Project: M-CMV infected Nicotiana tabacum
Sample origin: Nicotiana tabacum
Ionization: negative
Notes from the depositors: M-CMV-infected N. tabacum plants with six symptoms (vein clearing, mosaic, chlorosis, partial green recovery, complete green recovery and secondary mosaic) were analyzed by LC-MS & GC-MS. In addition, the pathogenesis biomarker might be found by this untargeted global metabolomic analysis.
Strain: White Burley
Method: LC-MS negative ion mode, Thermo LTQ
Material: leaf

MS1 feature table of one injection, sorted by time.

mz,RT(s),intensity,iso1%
901.6,336,1.3e3,-
641.7,336,1.3e3,-
811.1,336,1.3e3,-
740.7,337,5.4e3,-
732.8,337,4.2e3,-
485.6,337,2.8e3,-
796.2,337,1.8e3,70
226.2,337,1.1e3,-
489.4,337,4.6e3,-
989.3,337,2.2e3,-
188.1,337,1.7e3,-
944.8,337,1.5e3,-
385.4,337,1.5e3,-
278.4,337,1.2e3,-
961.3,337,1.1e3,-
982.9,337,1.1e3,-
853.5,338,4.5e3,-
313.4,338,3.6e3,-
591.5,338,2.6e3,-
844.9,338,1.9e3,-
779.6,338,1.7e3,-
312.5,338,1.4e3,-
653.6,338,1.2e3,-
233.3,338,1.1e3,-
552.6,338,1.1e3,-
850.8,338,1.1e3,-
319.5,338,8.2e2,-
437.5,338,5.5e3,-
950.4,338,2.2e3,-
971.4,338,1.9e3,-
933.7,338,1.8e3,-
779.1,338,1.5e3,-
451.6,338,1.4e3,-
753.9,338,1.3e3,-
443.4,339,5.2e3,-
341.5,339,4.9e3,-
909.1,339,4.5e3,-
763.7,339,4.1e3,-
392.2,339,3.3e3,-
374.2,339,2.7e3,-
